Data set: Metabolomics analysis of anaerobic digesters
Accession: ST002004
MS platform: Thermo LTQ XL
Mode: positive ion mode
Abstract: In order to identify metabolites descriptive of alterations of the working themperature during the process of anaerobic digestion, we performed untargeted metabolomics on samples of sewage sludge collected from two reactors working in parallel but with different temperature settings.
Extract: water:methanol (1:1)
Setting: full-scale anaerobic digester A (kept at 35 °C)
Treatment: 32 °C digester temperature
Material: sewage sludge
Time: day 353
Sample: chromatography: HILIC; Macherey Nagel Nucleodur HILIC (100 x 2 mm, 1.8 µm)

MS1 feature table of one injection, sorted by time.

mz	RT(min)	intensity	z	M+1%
675.884	9.49	1.0e4	-	-
196.952	9.50	1.2e5	1	6
192.141	9.50	8.6e4	-	-
568.332	9.50	9.3e3	-	-
324.061	9.50	8.9e3	-	-
220.021	9.50	8.7e3	-	-
325.072	9.52	4.2e4	-	-
158.012	9.52	3.0e4	-	-
287.036	9.52	2.9e4	-	-
294.929	9.52	2.5e4	-	-
324.992	9.52	9.5e3	-	-
246.145	9.52	8.5e3	-	-
362.026	9.52	8.3e3	-	-
88.075	9.53	1.0e5	-	-
83.060	9.53	8.5e3	-	-
384.082	9.55	2.3e4	-	-
286.103	9.55	1.8e4	-	-
60.044	9.56	3.7e5	-	-
354.941	9.56	1.6e4	-	-
423.163	9.56	1.1e4	-	-
114.892	9.56	9.9e3	-	-
262.981	9.56	9.2e3	-	-
499.373	9.56	8.5e3	-	-
697.898	9.56	7.8e3	-	-
120.966	9.58	1.4e5	-	-
165.109	9.58	9.3e4	-	-
218.033	9.58	4.5e4	-	-
104.992	9.58	3.3e4	-	-
260.044	9.58	3.0e4	-	-
288.117	9.58	1.9e4	-	-
240.999	9.58	1.8e4	-	-
279.159	9.58	1.8e4	-	-
524.305	9.58	1.6e4	-	-
286.128	9.58	1.4e4	-	-
345.170	9.58	1.4e4	-	-
269.100	9.58	8.2e3	-	-
365.288	9.59	2.0e4	-	-
304.063	9.59	1.2e4	-	-
86.096	9.59	9.0e3	-	-
176.139	9.61	1.2e5	-	-
138.938	9.61	3.5e4	-	-
286.120	9.61	2.5e4	-	-
112.896	9.61	2.4e4	-	-
256.964	9.61	1.5e4	-	-
198.950	9.61	8.8e3	-	-
60.044	9.62	3.8e5	-	-
219.134	9.62	3.8e4	-	-
286.107	9.62	3.2e4	-	-
204.141	9.62	2.0e4	-	-
730.374	9.62	1.5e4	-	-
346.051	9.62	1.2e4	-	-
321.131	9.62	9.7e3	-	-
118.086	9.64	1.4e5	-	-
364.284	9.64	9.1e4	-	-
326.068	9.64	3.9e4	-	-
479.276	9.64	2.9e4	-	-
104.107	9.64	1.4e4	-	-
430.302	9.64	1.4e4	-	-
463.303	9.64	1.3e4	-	-
223.075	9.64	1.3e4	-	-
611.354	9.64	1.3e4	-	-
183.047	9.64	1.1e4	-	-
274.176	9.64	1.1e4	-	-
206.046	9.64	1.1e4	-	-
207.159	9.64	9.7e3	-	-
316.986	9.65	1.9e4	-	-
222.005	9.65	1.6e4	-	-
306.264	9.65	1.2e4	-	-
164.106	9.67	3.0e4	-	-
145.108	9.67	2.1e4	-	-
315.031	9.67	1.2e4	-	-
158.996	9.68	8.6e4	-	-
256.973	9.68	2.9e4	-	-
309.098	9.68	1.6e4	-	-
74.096	9.70	1.4e5	-	-
203.139	9.70	4.9e4	-	-
326.066	9.70	4.4e4	-	-
178.125	9.70	4.2e4	-	-
286.121	9.70	3.5e4	-	-
200.027	9.70	1.1e4	-	-
284.085	9.70	1.1e4	-	-
324.063	9.70	1.1e4	-	-
391.284	9.70	1.0e4	-	-
182.032	9.70	1.0e4	-	-
370.295	9.70	9.5e3	-	-
222.152	9.70	8.9e3	-	-
237.979	9.70	8.6e3	-	-
270.094	9.70	7.9e3	-	-
165.109	9.71	1.0e5	1	6
286.107	9.71	2.7e4	-	-
286.105	9.73	2.8e4	-	-
117.113	9.73	1.6e4	-	-
218.943	9.73	1.4e4	-	-
164.107	9.74	4.3e4	-	-
362.269	9.74	2.5e4	-	-
200.018	9.74	1.1e4	-	-
202.969	9.74	1.1e4	-	-
158.986	9.76	1.1e4	-	-
414.321	9.76	1.0e4	-	-
406.202	9.76	9.5e3	-	-
98.975	9.76	8.3e3	-	-
511.214	9.77	1.2e4	-	-
277.105	9.77	1.1e4	-	-
286.254	9.77	8.2e3	-	-
81.044	9.77	8.1e3	-	-
370.014	9.79	3.3e4	-	-
316.063	9.79	2.8e4	-	-
286.125	9.79	1.1e4	-	-
309.098	9.80	1.5e4	-	-
493.650	9.80	7.8e3	-	-
219.017	9.82	1.0e5	-	-
268.097	9.82	3.3e4	-	-
391.284	9.82	1.1e4	-	-
64.015	9.83	3.6e5	-	-
332.058	9.85	2.9e5	1	9
322.074	9.85	6.4e4	1	9
189.123	9.85	2.8e4	-	-
260.160	9.85	2.3e4	-	-
310.092	9.85	1.2e4	-	-
593.201	9.85	8.6e3	-	-
524.305	9.85	7.9e3	-	-
192.141	9.86	7.3e4	-	-
349.084	9.86	3.0e4	-	-
286.128	9.86	1.9e4	-	-
105.042	9.86	1.5e4	-	-
72.080	9.86	1.1e4	-	-
144.982	9.86	9.7e3	-	-
568.332	9.86	9.0e3	-	-
288.117	9.88	2.3e4	-	-
343.003	9.88	2.0e4	-	-
115.086	9.88	7.7e3	-	-
224.070	9.89	3.5e4	-	-
299.036	9.89	1.6e4	-	-
354.040	9.89	1.2e4	-	-
139.990	9.89	7.9e3	-	-
308.096	9.91	2.2e5	1	9
88.075	9.91	9.6e4	-	-
305.047	9.91	9.3e4	1	10
325.073	9.91	6.0e4	-	-
435.250	9.91	1.7e4	-	-
150.094	9.91	1.1e4	-	-
419.276	9.91	8.2e3	-	-
241.000	9.92	1.1e4	-	-
247.057	9.94	2.9e4	-	-
156.042	9.94	1.5e4	-	-
158.985	9.94	8.2e3	-	-
326.068	9.95	4.2e4	-	-
197.059	9.95	3.5e4	-	-
609.176	9.95	2.5e4	-	-
212.087	9.95	2.4e4	-	-
204.141	9.95	1.5e4	-	-
455.348	9.95	1.2e4	-	-
165.109	9.97	2.0e5	1	4
263.178	9.97	9.0e4	-	-
281.189	9.97	6.7e4	-	-
449.217	9.97	5.2e4	-	-
269.099	9.97	1.4e4	-	-
114.091	9.97	1.1e4	-	-
246.145	9.97	1.0e4	-	-
194.117	9.97	7.7e3	-	-
330.151	9.98	1.1e4	-	-
326.053	10.00	9.4e3	-	-
222.112	10.01	1.1e4	-	-
361.121	10.03	1.5e4	-	-
605.128	10.04	3.1e5	-	-
321.090	10.04	6.2e4	-	-
286.120	10.04	5.6e4	-	-
307.059	10.04	2.1e4	-	-
289.114	10.04	1.9e4	-	-
279.159	10.04	1.8e4	-	-
625.154	10.04	1.7e4	-	-
607.123	10.05	4.1e4	-	-
82.096	10.05	1.2e4	-	-
303.221	10.07	3.3e4	-	-
502.373	10.07	2.9e4	-	-
303.096	10.07	1.9e4	-	-
630.669	10.07	1.4e4	-	-
303.123	10.07	1.1e4	-	-
66.149	10.07	1.0e4	-	-
303.298	10.07	8.8e3	-	-
303.044	10.08	3.1e4	-	-
303.100	10.08	2.4e4	-	-
382.041	10.08	2.0e4	-	-
324.086	10.08	1.4e4	-	-
303.084	10.10	6.9e4	-	-
303.052	10.10	6.9e4	-	-
624.150	10.10	6.1e4	-	-
303.090	10.10	3.5e4	-	-
303.042	10.10	3.1e4	-	-
303.038	10.10	2.5e4	-	-
286.098	10.10	2.0e4	-	-
362.105	10.10	1.6e4	-	-
606.131	10.11	3.7e4	-	-
303.034	10.11	2.4e4	-	-
320.120	10.11	1.2e4	-	-
320.066	10.11	1.1e4	-	-
415.324	10.11	8.0e3	-	-
320.081	10.13	2.7e4	-	-
303.102	10.13	1.9e4	-	-
303.105	10.13	1.8e4	-	-
151.096	10.13	1.2e4	-	-
303.022	10.13	1.2e4	-	-
304.063	10.14	5.1e4	-	-
303.086	10.14	4.5e4	-	-
303.093	10.14	2.7e4	-	-
303.077	10.16	1.3e5	-	-
286.106	10.16	4.2e4	-	-
370.295	10.16	2.2e4	-	-
83.060	10.16	9.9e3	-	-
342.027	10.17	2.9e4	-	-
414.321	10.17	2.3e4	-	-
546.399	10.17	1.9e4	-	-
286.102	10.19	1.7e4	-	-
458.347	10.20	2.6e4	-	-
242.087	10.20	1.6e4	-	-
401.036	10.20	1.3e4	-	-
77.071	10.20	1.2e4	-	-
590.425	10.20	1.0e4	-	-
79.989	10.22	3.2e5	-	-
288.110	10.22	1.8e5	1	11
268.103	10.22	8.0e4	-	-
164.106	10.22	5.2e4	-	-
189.123	10.22	2.7e4	-	-
164.140	10.22	1.1e4	-	-
167.110	10.22	8.3e3	-	-
165.109	10.23	1.9e5	-	-
343.023	10.23	1.8e4	-	-
229.154	10.23	1.4e4	-	-
378.321	10.23	1.0e4	-	-
270.094	10.23	8.4e3	-	-
260.044	10.25	1.3e4	-	-
195.122	10.25	1.3e4	-	-
570.163	10.26	4.3e4	-	-
330.151	10.26	2.2e4	-	-
114.091	10.26	1.1e4	-	-
146.099	10.26	1.0e4	-	-
343.019	10.28	3.2e4	-	-
643.084	10.28	1.8e4	-	-
325.073	10.29	2.3e4	-	-
286.129	10.29	1.4e4	-	-
150.094	10.29	1.1e4	-	-
144.982	10.31	1.2e4	-	-
146.094	10.31	9.9e3	-	-
286.122	10.32	3.6e4	-	-
326.066	10.32	2.6e4	-	-
274.274	10.32	1.7e4	-	-
101.071	10.33	6.6e4	-	-
277.052	10.33	2.8e4	-	-
286.128	10.33	1.8e4	-	-
124.095	10.33	1.0e4	-	-
449.216	10.35	9.9e4	-	-
286.108	10.35	5.9e4	-	-
286.121	10.35	5.9e4	-	-
268.098	10.35	5.1e4	1	23
246.206	10.35	3.3e4	-	-
178.125	10.35	3.2e4	-	-
571.220	10.35	9.7e3	-	-
260.160	10.35	9.7e3	-	-
60.044	10.35	9.2e3	-	-
194.117	10.35	8.7e3	-	-
263.178	10.36	6.0e4	1	13
281.189	10.36	5.5e4	-	-
326.067	10.36	4.4e4	-	-
158.996	10.36	4.4e4	-	-
378.980	10.36	2.5e4	-	-
286.099	10.36	1.8e4	-	-
553.208	10.36	1.0e4	-	-
451.212	10.36	9.2e3	-	-
364.091	10.38	1.8e4	-	-
479.276	10.38	1.3e4	-	-
268.083	10.38	1.3e4	-	-
60.044	10.39	4.0e5	-	-
123.091	10.39	1.7e5	-	-
146.093	10.39	2.4e4	-	-
226.122	10.39	2.0e4	-	-
176.139	10.41	2.5e5	1	6
140.001	10.41	7.3e4	-	-
192.141	10.41	6.2e4	-	-
81.988	10.41	3.4e4	-	-
609.176	10.41	2.9e4	-	-
199.039	10.41	2.4e4	-	-
523.302	10.41	2.0e4	-	-
164.120	10.41	1.8e4	-	-
266.157	10.41	1.0e4	-	-
104.992	10.42	2.1e5	-	-
181.028	10.42	7.2e4	-	-
136.940	10.42	6.1e4	-	-
116.070	10.42	4.5e4	-	-
196.952	10.42	3.8e4	-	-
170.128	10.42	2.7e4	-	-
120.966	10.44	3.6e5	-	-
363.006	10.44	6.0e4	-	-
219.017	10.44	4.7e4	-	-
218.033	10.44	2.9e4	-	-
114.091	10.44	1.3e4	-	-
458.636	10.44	8.8e3	-	-
212.087	10.45	2.5e4	-	-
450.648	10.45	2.0e4	2	55
278.955	10.45	1.5e4	-	-
180.978	10.47	8.1e4	-	-
419.277	10.47	2.8e4	-	-
96.922	10.47	1.7e4	-	-
218.943	10.47	1.7e4	-	-
347.032	10.48	2.0e5	1	7
593.202	10.48	1.6e5	1	22
369.014	10.48	6.0e4	-	-
326.068	10.48	3.6e4	-	-
366.054	10.48	1.5e4	-	-
140.068	10.50	2.5e5	-	-
568.176	10.50	3.6e4	-	-
156.042	10.50	3.0e4	-	-
80.948	10.51	1.1e5	-	-
277.062	10.51	8.9e4	-	-
299.044	10.51	8.2e4	-	-
88.075	10.51	4.0e4	-	-
240.103	10.51	3.1e4	-	-
62.981	10.51	2.6e4	-	-
242.105	10.51	2.0e4	-	-
106.996	10.51	2.0e4	-	-
406.072	10.51	1.8e4	-	-
204.967	10.51	1.3e4	-	-
239.098	10.53	3.2e4	-	-
121.974	10.53	1.6e4	-	-
186.992	10.54	5.1e4	-	-
239.213	10.54	1.5e4	-	-
285.975	10.54	1.4e4	-	-
194.605	10.54	1.4e4	-	-
451.017	10.56	2.7e4	-	-
262.085	10.56	2.4e4	-	-
261.081	10.57	5.2e4	-	-
477.204	10.57	3.1e4	-	-
268.989	10.58	4.7e4	-	-
499.187	10.58	4.5e4	-	-
239.111	10.60	6.5e4	-	-
239.102	10.60	5.7e4	-	-
521.169	10.60	3.5e4	-	-
331.077	10.60	1.9e4	-	-
625.153	10.60	1.8e4	-	-
447.076	10.61	2.9e5	-	-
529.078	10.61	1.3e5	-	-
269.004	10.61	1.1e5	-	-
611.081	10.61	7.3e4	-	-
543.149	10.61	4.4e4	-	-
104.976	10.61	3.8e4	-	-
239.115	10.61	2.6e4	-	-
590.158	10.61	2.1e4	-	-
104.972	10.61	1.6e4	-	-
269.100	10.61	1.5e4	-	-
104.961	10.63	8.5e4	-	-
693.085	10.63	4.1e4	-	-
105.007	10.63	3.7e4	-	-
516.013	10.64	4.5e4	-	-
353.005	10.64	3.4e4	-	-
463.303	10.64	2.3e4	-	-
82.026	10.66	9.7e4	-	-
331.081	10.66	4.2e4	-	-
187.069	10.66	3.9e4	-	-
65.013	10.66	3.4e4	-	-
186.984	10.66	3.3e4	-	-
268.977	10.66	2.7e4	-	-
507.329	10.66	2.2e4	-	-
448.080	10.67	4.8e4	-	-
186.974	10.67	3.7e4	-	-
612.085	10.67	2.4e4	-	-
134.018	10.67	1.9e4	-	-
173.787	10.67	1.5e4	-	-
271.003	10.69	8.7e4	-	-
61.310	10.69	2.9e4	-	-
310.099	10.69	2.3e4	-	-
391.102	10.69	2.1e4	-	-
66.149	10.69	1.9e4	-	-
186.976	10.70	2.7e4	-	-
186.981	10.70	2.3e4	-	-
268.992	10.72	1.0e5	-	-
435.009	10.72	3.4e4	-	-
186.982	10.72	3.0e4	-	-
530.982	10.72	2.6e4	-	-
330.060	10.72	2.3e4	-	-
432.980	10.72	2.0e4	-	-
194.602	10.72	1.6e4	-	-
186.992	10.73	1.8e5	-	-
186.999	10.73	1.8e5	-	-
106.996	10.73	6.2e4	-	-
268.982	10.73	3.0e4	-	-
165.010	10.73	2.0e4	-	-
598.014	10.74	4.1e4	-	-
352.005	10.76	1.8e5	-	-
268.871	10.76	2.3e4	-	-
51.115	10.76	1.1e4	-	-
325.073	10.77	3.8e4	-	-
490.963	10.77	2.7e4	-	-
679.015	10.79	1.1e5	1	21
62.981	10.79	3.6e4	-	-
186.977	10.79	3.5e4	-	-
351.010	10.79	2.9e4	-	-
187.011	10.79	2.5e4	-	-
269.127	10.79	2.3e4	-	-
410.958	10.79	1.4e4	-	-
597.010	10.80	2.1e5	-	-
80.948	10.80	1.4e5	-	-
